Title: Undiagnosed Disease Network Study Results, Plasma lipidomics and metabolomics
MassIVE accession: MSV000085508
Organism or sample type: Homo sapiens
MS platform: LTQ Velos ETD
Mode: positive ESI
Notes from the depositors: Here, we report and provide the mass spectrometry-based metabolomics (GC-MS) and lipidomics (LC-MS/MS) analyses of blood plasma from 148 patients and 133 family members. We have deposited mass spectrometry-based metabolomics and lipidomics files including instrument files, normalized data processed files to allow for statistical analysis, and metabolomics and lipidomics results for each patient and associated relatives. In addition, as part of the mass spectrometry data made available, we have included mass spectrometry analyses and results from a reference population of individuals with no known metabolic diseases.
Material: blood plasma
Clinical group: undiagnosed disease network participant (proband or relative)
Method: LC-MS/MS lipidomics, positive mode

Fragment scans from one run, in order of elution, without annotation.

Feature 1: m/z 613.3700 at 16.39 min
data = [(444.1807, 7), (445.1835, 8), (499.2405, 6), (500.2429, 49), (501.2458, 100), (556.3046, 6), (557.3086, 31), (613.3731, 3)]

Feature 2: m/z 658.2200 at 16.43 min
data = [(163.0603, 7), (237.0792, 100), (238.0798, 31), (239.0757, 43), (311.0976, 5), (312.0984, 2), (313.0948, 4)]

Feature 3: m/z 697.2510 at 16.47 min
data = [(177.0712, 2), (193.1106, 2), (262.1394, 3), (308.1381, 4), (416.5107, 4), (417.4531, 3), (432.1544, 4), (451.0743, 3), (477.3873, 3), (516.5707, 44), (517.6012, 48), (518.6676, 7), (519.5385, 2), (534.5411, 23), (535.5560, 20), (549.1296, 2), (560.6370, 6), (572.7664, 7), (594.0566, 2), (598.5795, 7), (599.7034, 4), (637.4453, 5), (638.4310, 100), (641.4556, 5), (663.5887, 3), (678.6329, 6), (679.4634, 12), (680.4891, 9)]

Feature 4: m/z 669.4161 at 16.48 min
data = [(141.0939, 2), (270.1269, 4), (279.2070, 8), (305.2445, 3), (312.3260, 6), (355.2686, 3), (385.7081, 4), (415.0540, 6), (419.1130, 3), (430.4295, 5), (447.3181, 4), (466.9268, 3), (495.6713, 3), (527.6141, 3), (534.4796, 3), (539.2676, 3), (545.4882, 3), (564.5520, 5), (596.4195, 13), (609.5768, 8), (611.3623, 100), (616.3489, 2), (619.2889, 6), (624.7129, 4), (633.6539, 5), (650.6221, 3), (651.5616, 27), (652.3939, 7)]

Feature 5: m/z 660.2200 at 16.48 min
data = [(163.0604, 8), (164.0595, 2), (165.0571, 4), (237.0793, 89), (238.0798, 50), (239.0758, 100), (240.0771, 21), (241.0721, 13), (311.0964, 3), (312.0982, 3), (313.0948, 7), (314.0968, 2), (315.0932, 3)]

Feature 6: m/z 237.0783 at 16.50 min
data = [(95.0398, 3), (104.0830, 12), (123.0308, 15), (125.1568, 4), (135.1465, 11), (149.1559, 24), (171.1570, 9), (172.0873, 5), (175.0056, 9), (177.1395, 18), (181.1453, 7), (193.0459, 6), (201.0914, 6), (206.9235, 7), (208.1721, 7), (209.0454, 24), (219.2066, 100), (223.1764, 10)]

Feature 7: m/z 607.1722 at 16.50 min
data = [(133.0496, 3), (147.0656, 5), (149.0447, 19), (163.0604, 100), (181.0710, 18), (207.0323, 6), (221.0842, 10), (223.0270, 3), (225.0428, 16), (237.0793, 59), (239.0949, 3), (241.0376, 4), (281.0510, 29), (297.0458, 3), (299.0614, 20), (311.0978, 24), (341.0178, 6), (355.0699, 5), (359.0283, 4), (385.1166, 4), (415.0359, 3)]

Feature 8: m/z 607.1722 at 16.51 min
data = [(132.9535, 7), (148.9532, 5), (162.9979, 83), (180.9163, 5), (207.0988, 3), (223.0475, 2), (237.0648, 100), (237.8179, 2), (281.0807, 6), (311.1025, 88), (355.2144, 3), (385.0947, 82), (429.1727, 4), (503.1808, 3)]

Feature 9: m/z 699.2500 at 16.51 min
data = [(251.0349, 22), (255.0261, 44), (282.2558, 20), (294.1911, 14), (325.0639, 13), (349.3093, 15), (355.0211, 11), (379.9876, 25), (403.3460, 11), (468.2237, 11), (515.3535, 22), (516.3928, 40), (518.6171, 39), (550.3303, 11), (567.3925, 20), (574.5168, 36), (584.3626, 18), (586.1872, 17), (612.3442, 53), (623.0728, 15), (638.4362, 13), (639.4794, 100), (640.4847, 67), (654.9822, 17), (671.2662, 14), (680.4012, 28), (681.8214, 34), (682.5752, 46)]

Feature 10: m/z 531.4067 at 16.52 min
data = [(111.0324, 8), (125.0671, 2), (167.0850, 4), (185.0994, 3), (273.1757, 35), (291.1584, 27), (345.1793, 100), (512.5815, 4), (513.3683, 37)]

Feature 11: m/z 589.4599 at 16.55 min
data = [(154.9811, 2), (269.1608, 3), (285.3390, 2), (297.1714, 3), (370.9470, 4), (399.1478, 3), (489.5406, 4), (491.0014, 3), (501.0804, 6), (514.1749, 2), (515.3591, 3), (527.6038, 3), (529.4841, 7), (531.3562, 100), (543.4561, 3), (553.5438, 2), (561.5065, 2), (570.7562, 8), (571.4771, 21), (572.4096, 3)]

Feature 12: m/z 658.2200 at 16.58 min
data = [(163.0602, 7), (237.0791, 100), (238.0796, 27), (239.0756, 41), (311.0971, 4), (312.0991, 3), (313.0952, 3)]

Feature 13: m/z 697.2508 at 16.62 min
data = [(285.1134, 2), (372.2014, 3), (409.4280, 3), (479.5102, 2), (502.4353, 3), (507.3961, 3), (516.6672, 14), (517.5215, 8), (533.5349, 3), (535.5919, 6), (565.6386, 3), (591.2589, 4), (595.9816, 3), (598.5027, 5), (599.5454, 5), (607.3591, 3), (608.9153, 3), (637.0527, 4), (638.4390, 100), (639.5469, 2), (641.4822, 3), (651.3361, 4), (661.5399, 4), (667.3527, 4), (679.4773, 17), (680.4413, 12), (685.5276, 3), (688.9940, 3)]

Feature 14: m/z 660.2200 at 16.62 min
data = [(163.0607, 4), (165.0569, 3), (237.0792, 88), (238.0800, 47), (239.0757, 100), (240.0766, 21), (241.0724, 11), (312.0979, 3), (313.0954, 5), (314.0925, 3)]

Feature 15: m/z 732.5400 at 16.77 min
data = [(184.0355, 100), (185.0173, 27), (186.0188, 11)]

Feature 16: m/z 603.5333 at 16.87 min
data = [(134.9993, 9), (137.1062, 2), (149.0416, 8), (151.1252, 3), (153.0287, 2), (163.0998, 4), (165.1347, 5), (177.2116, 3), (191.1331, 3), (265.2427, 100), (269.2285, 2), (291.3191, 4), (321.2497, 20), (347.4285, 2), (361.2695, 3), (529.4841, 19), (547.5089, 3), (585.4986, 6), (603.5258, 74)]

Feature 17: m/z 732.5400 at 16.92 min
data = [(183.9840, 100), (184.9935, 28), (186.0184, 10)]

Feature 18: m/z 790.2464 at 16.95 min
data = [(147.0655, 5), (149.0447, 15), (184.0731, 12), (207.0325, 6), (221.0843, 5), (223.0638, 14), (225.0428, 11), (237.0793, 73), (266.9989, 16), (281.0510, 42), (285.0096, 29), (297.0819, 2), (299.0616, 26), (311.0964, 5), (324.9854, 3), (326.9659, 3), (341.0175, 46), (344.9771, 2), (355.0697, 100), (359.0286, 32), (371.1013, 4), (415.0368, 10), (429.0884, 11)]

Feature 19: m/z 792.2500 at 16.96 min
data = [(149.0448, 28), (184.0731, 71), (221.0843, 11), (223.0637, 25), (225.0433, 15), (237.0793, 100), (238.0798, 26), (239.0760, 37), (266.9988, 22), (281.0512, 54), (282.0509, 20), (283.0484, 20), (285.0094, 32), (286.0093, 12), (287.0061, 18), (299.0616, 32), (300.0622, 12), (301.0602, 14), (341.0174, 44), (342.0176, 21), (343.0157, 34), (355.0699, 91), (356.0694, 47), (357.0675, 72), (359.0281, 28), (360.0280, 14), (361.0260, 25), (429.0895, 10)]

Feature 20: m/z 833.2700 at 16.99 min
data = [(183.9936, 100), (184.9536, 7), (222.1995, 26), (251.9278, 20), (309.2858, 24), (354.1969, 9), (355.0703, 36), (356.3872, 10), (395.1844, 23), (401.0875, 14), (423.2539, 22), (450.4294, 11), (503.0260, 14), (504.1301, 9), (509.5634, 27), (557.2103, 30), (561.1664, 12), (583.6775, 24), (593.4236, 8), (611.5448, 9), (620.2088, 25), (649.4230, 13), (651.6669, 11), (680.7274, 16), (727.9719, 29), (732.8781, 6), (779.1629, 9), (816.4864, 17)]

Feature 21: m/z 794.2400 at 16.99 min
data = [(149.0444, 11), (184.0733, 100), (185.0770, 12), (223.0639, 12), (237.0794, 46), (238.0804, 29), (239.0755, 32), (268.9961, 9), (281.0508, 17), (282.0508, 10), (283.0490, 22), (284.0477, 9), (285.0096, 11), (286.0100, 9), (287.0060, 11), (299.0617, 11), (301.0585, 12), (341.0184, 13), (342.0191, 12), (343.0146, 41), (344.0138, 11), (355.0691, 27), (356.0711, 33), (357.0675, 63), (358.0687, 25), (359.0636, 22), (361.0262, 21), (431.0896, 9)]

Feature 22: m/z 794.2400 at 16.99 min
data = [(184.0207, 6), (280.9998, 9), (282.0369, 8), (283.0037, 11), (356.0441, 6), (357.1060, 13), (371.1177, 6), (373.0828, 13), (373.9943, 6), (375.0314, 7), (429.0140, 9), (430.0176, 10), (431.0112, 23), (432.0739, 15), (433.0452, 13), (447.0904, 16), (448.0836, 7), (449.0607, 6), (504.1064, 11), (505.0297, 46), (506.0294, 27), (507.0401, 37), (521.2446, 12), (523.1857, 9), (743.1961, 11), (744.4474, 28), (745.1032, 100), (759.0211, 44)]

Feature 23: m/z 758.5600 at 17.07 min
data = [(183.9439, 100), (184.9697, 29), (185.9693, 12)]

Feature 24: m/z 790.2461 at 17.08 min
data = [(147.0650, 4), (149.0449, 13), (184.0728, 8), (207.0329, 5), (221.0837, 6), (223.0638, 17), (225.0427, 11), (237.0792, 71), (266.9985, 14), (280.1878, 2), (281.0510, 41), (285.0096, 24), (299.0615, 26), (311.0976, 5), (341.0173, 51), (344.9795, 3), (355.0694, 100), (359.0280, 25), (371.1013, 6), (411.3477, 2), (415.0362, 11), (429.0888, 13)]

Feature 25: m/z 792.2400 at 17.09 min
data = [(184.0393, 28), (281.1074, 14), (282.1076, 7), (283.1371, 12), (299.0476, 4), (341.0022, 4), (355.1133, 10), (356.1333, 6), (357.1515, 14), (371.0764, 10), (372.1455, 8), (373.1542, 9), (429.0945, 22), (430.1699, 9), (431.1520, 29), (445.2166, 8), (446.2346, 9), (447.1123, 12), (503.1635, 20), (504.1277, 23), (505.1127, 66), (519.1896, 7), (520.3344, 4), (521.1899, 5), (725.8038, 3), (741.6313, 14), (743.0317, 100), (757.2552, 40)]

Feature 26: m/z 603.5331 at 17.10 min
data = [(133.0307, 6), (134.9931, 6), (137.0400, 4), (147.1498, 5), (149.0612, 12), (151.0964, 6), (161.1499, 8), (163.0758, 9), (165.0743, 5), (175.0808, 9), (177.1246, 8), (185.1788, 4), (189.0683, 6), (191.1023, 4), (235.1515, 4), (245.1720, 13), (249.2969, 13), (263.2146, 56), (265.2122, 17), (267.2382, 24), (301.3527, 6), (319.2570, 70), (321.2915, 4), (341.3201, 7), (529.4694, 20), (547.4803, 7), (585.4763, 7), (603.5291, 100)]

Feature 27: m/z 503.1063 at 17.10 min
data = [(104.0587, 3), (147.0653, 29), (147.1757, 3), (149.0447, 81), (167.0558, 8), (216.7987, 3), (221.0840, 23), (239.0938, 7), (264.2682, 10), (268.1160, 4), (281.0508, 100), (298.3387, 4), (299.0616, 60), (317.3839, 4), (326.9657, 23), (341.0179, 20), (344.9763, 30), (355.6662, 4), (359.0289, 13), (415.0370, 52)]

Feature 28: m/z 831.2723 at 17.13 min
data = [(184.0738, 100), (223.1591, 4), (251.2805, 19), (452.7422, 8), (477.3768, 7), (479.5334, 5), (488.4908, 44), (489.6592, 5), (491.5380, 13), (505.0098, 6), (506.5266, 70), (507.5632, 20), (526.3812, 10), (545.3178, 7), (559.5076, 7), (603.7490, 4), (647.5627, 16), (648.4027, 14), (695.4905, 6), (711.3969, 14), (713.7016, 11), (768.3947, 4), (770.4772, 10), (771.5986, 100), (772.6639, 78), (794.3692, 4), (813.8165, 15), (815.3790, 13)]

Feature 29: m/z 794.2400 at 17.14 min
data = [(184.0160, 100), (184.9388, 15), (281.0118, 5), (282.1186, 5), (283.0367, 7), (283.9824, 4), (300.9929, 4), (355.0352, 5), (356.9725, 9), (373.0932, 5), (375.0204, 7), (430.1164, 4), (431.0745, 17), (432.0373, 8), (433.0452, 8), (447.0700, 10), (448.1151, 7), (504.1008, 5), (504.9974, 29), (506.0001, 21), (507.0967, 24), (521.0588, 7), (523.0892, 5), (729.2419, 6), (735.3121, 4), (743.7432, 4), (744.9815, 82), (759.1213, 20)]

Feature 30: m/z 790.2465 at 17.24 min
data = [(113.0399, 3), (124.9988, 4), (135.9021, 2), (146.9821, 10), (147.0653, 3), (149.0445, 12), (184.0732, 100), (223.0633, 13), (225.0435, 8), (237.0791, 49), (259.9666, 3), (266.9993, 13), (281.0504, 27), (285.0098, 20), (299.0617, 18), (341.0180, 37), (355.0695, 72), (359.0283, 20), (415.0375, 7), (429.0874, 6), (432.3511, 2), (451.9944, 3), (607.4670, 15), (612.0403, 3), (629.4719, 3)]

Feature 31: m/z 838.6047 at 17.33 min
data = [(476.3467, 3), (502.3535, 3), (653.5613, 96), (740.4843, 3), (778.6042, 13), (780.5226, 100), (818.3356, 3)]

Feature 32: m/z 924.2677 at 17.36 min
data = [(116.8611, 3), (147.0648, 6), (149.0446, 17), (158.8401, 3), (190.1443, 2), (207.0318, 4), (221.0844, 4), (223.0636, 15), (225.0422, 14), (266.9984, 23), (281.0507, 39), (285.0094, 36), (299.0610, 25), (309.1538, 2), (322.1628, 3), (341.0178, 45), (355.0694, 100), (359.0283, 29), (415.0380, 5), (416.9090, 2), (429.0872, 10), (429.6659, 2), (435.8669, 3), (744.0189, 3), (755.3647, 2), (848.5697, 3), (853.0671, 3)]

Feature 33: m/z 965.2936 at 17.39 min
data = [(450.3373, 10), (479.5027, 13), (526.2294, 15), (564.3541, 14), (609.2875, 14), (662.1273, 9), (691.5574, 22), (723.4467, 15), (734.4562, 9), (744.4376, 16), (779.3902, 10), (797.1112, 25), (802.4662, 58), (803.5987, 28), (812.5734, 12), (828.5145, 88), (829.5120, 100), (879.4693, 64), (880.3453, 34), (906.3896, 9), (907.4667, 25), (912.5486, 17), (915.6828, 18), (928.9202, 10), (929.7729, 15), (934.8314, 65), (947.1057, 17), (948.4995, 21)]

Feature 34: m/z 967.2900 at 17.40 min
data = [(251.1314, 5), (478.9518, 4), (524.3790, 10), (588.4784, 3), (599.2175, 4), (601.1171, 12), (611.5214, 10), (615.3911, 4), (625.3854, 4), (627.5482, 7), (687.6184, 3), (710.7068, 4), (745.0679, 3), (774.5472, 3), (779.3783, 10), (803.0889, 18), (829.7103, 8), (830.5402, 11), (872.3091, 3), (881.4590, 100), (882.5444, 23), (885.6375, 10), (907.5006, 12), (908.5365, 4), (914.6307, 3), (939.4807, 3), (948.8845, 11), (949.6251, 3)]

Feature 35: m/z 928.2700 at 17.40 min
data = [(269.0035, 4), (281.0377, 3), (283.0754, 4), (341.0302, 4), (342.9894, 4), (355.0156, 16), (355.9763, 10), (356.9940, 23), (357.9582, 8), (358.9803, 3), (371.0040, 8), (372.0853, 4), (373.1683, 9), (374.1516, 3), (428.8851, 16), (430.0178, 17), (431.0333, 38), (431.9868, 15), (432.9919, 13), (446.1337, 5), (446.9886, 8), (448.1022, 3), (506.0618, 4), (507.1909, 3), (581.0779, 3), (891.5320, 7), (892.9375, 100), (893.6172, 5)]

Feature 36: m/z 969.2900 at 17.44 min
data = [(287.0279, 36), (403.3412, 20), (448.2906, 23), (497.0600, 23), (502.1804, 33), (521.4431, 26), (523.3815, 46), (681.5524, 19), (738.7914, 49), (742.3047, 29), (749.5256, 37), (756.7084, 53), (764.7983, 39), (778.6336, 63), (779.6314, 43), (816.4937, 29), (826.7951, 30), (828.5199, 100), (846.5848, 76), (865.1945, 36), (883.4663, 69), (884.5198, 32), (885.3850, 20), (887.7284, 36), (896.5062, 36), (907.5463, 55), (916.8473, 91), (951.2141, 25)]

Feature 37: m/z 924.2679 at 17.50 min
data = [(106.0254, 4), (147.0654, 5), (149.0445, 16), (161.1665, 4), (200.0025, 4), (223.0635, 8), (225.0438, 7), (266.9978, 20), (281.0512, 26), (281.7071, 4), (285.0095, 33), (299.0625, 21), (341.0173, 37), (355.0695, 100), (359.0277, 28), (371.0986, 6), (400.9732, 5), (418.0750, 5), (429.0923, 6), (615.4950, 4)]

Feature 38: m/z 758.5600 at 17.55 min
data = [(184.0140, 100), (185.0067, 30), (186.0895, 11)]

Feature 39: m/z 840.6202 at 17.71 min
data = [(183.9920, 2), (453.9698, 4), (478.2681, 3), (486.2023, 2), (502.2517, 5), (525.2802, 3), (542.5217, 2), (556.1195, 5), (558.2363, 5), (560.1451, 4), (597.8723, 2), (629.5662, 3), (655.7974, 3), (657.6372, 11), (669.5958, 2), (719.3021, 4), (755.5803, 3), (766.8111, 4), (780.8080, 12), (781.5161, 41), (782.4806, 100), (804.6281, 4), (808.5157, 4), (822.4735, 4)]

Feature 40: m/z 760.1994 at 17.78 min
data = [(149.0449, 4), (184.0732, 32), (185.0768, 11), (186.0777, 8), (207.0321, 6), (223.0637, 43), (225.0428, 16), (266.9987, 14), (281.0511, 49), (285.0095, 26), (297.0821, 5), (299.0615, 31), (341.0176, 16), (355.0697, 100), (359.0287, 10), (371.1006, 5), (429.0883, 11), (619.4710, 2)]

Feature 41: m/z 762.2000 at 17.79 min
data = [(149.0446, 10), (184.0732, 12), (207.0316, 10), (223.0636, 69), (224.0637, 13), (225.0445, 28), (227.0390, 6), (266.9989, 18), (268.9950, 7), (281.0508, 63), (282.0511, 19), (283.0482, 28), (285.0096, 33), (286.0096, 9), (287.0072, 13), (299.0608, 35), (300.0614, 14), (301.0584, 21), (341.0171, 16), (342.0183, 6), (343.0160, 12), (355.0695, 100), (356.0700, 49), (357.0670, 84), (359.0285, 11), (361.0272, 7), (429.0894, 7), (431.0852, 11)]

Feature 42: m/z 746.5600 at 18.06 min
data = [(183.9759, 100), (184.9880, 25), (185.9853, 10), (362.1886, 17), (385.1902, 7), (622.4370, 36), (728.5219, 7), (729.4821, 4)]

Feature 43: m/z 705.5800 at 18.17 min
data = [(184.0731, 100), (185.0768, 27), (186.0775, 12)]

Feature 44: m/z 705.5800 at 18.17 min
data = [(184.0076, 100), (184.9862, 32), (185.9674, 13), (687.4803, 17)]

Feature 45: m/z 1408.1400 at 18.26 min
data = [(685.5031, 3), (686.6337, 3), (703.5333, 96), (704.5397, 100), (705.5431, 21), (717.5341, 4), (718.5236, 4), (886.5436, 56), (887.5906, 79), (888.5833, 19)]

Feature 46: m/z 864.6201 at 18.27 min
data = [(520.3729, 7), (521.6095, 13), (522.5349, 11), (538.5850, 3), (540.3860, 3), (703.4182, 4), (806.4679, 100), (846.5023, 72)]

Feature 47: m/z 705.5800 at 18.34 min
data = [(124.9995, 3), (184.0729, 100), (185.0766, 27), (186.0774, 11)]

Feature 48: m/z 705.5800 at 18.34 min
data = [(184.0045, 100), (185.0344, 31), (186.0121, 12), (686.4131, 4), (687.5161, 12)]

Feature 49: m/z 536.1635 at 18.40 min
data = [(147.0655, 16), (149.0447, 47), (167.0553, 5), (221.0842, 13), (223.0636, 11), (225.0428, 3), (239.0948, 4), (281.0510, 100), (299.0614, 63), (326.9655, 12), (341.0174, 16), (344.9761, 14), (355.0692, 3), (359.0285, 10), (415.0366, 52), (503.1069, 4)]

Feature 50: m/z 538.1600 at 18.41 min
data = [(147.0654, 27), (149.0447, 80), (150.0436, 11), (151.0414, 21), (167.0551, 8), (221.0841, 19), (223.0652, 14), (225.0590, 8), (281.0509, 91), (282.0515, 40), (283.0482, 100), (299.0611, 53), (300.0621, 26), (301.0587, 70), (326.9650, 7), (328.9626, 18), (341.0176, 9), (342.0181, 7), (343.0149, 24), (344.9758, 7), (345.9756, 6), (346.9734, 20), (359.0292, 6), (361.0254, 14), (415.0352, 12), (416.0367, 15), (417.0342, 90), (505.1061, 7)]

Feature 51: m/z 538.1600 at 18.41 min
data = [(281.0300, 9), (282.0383, 5), (283.0481, 11), (299.0818, 2), (301.0242, 2), (505.0279, 43), (521.0500, 100)]
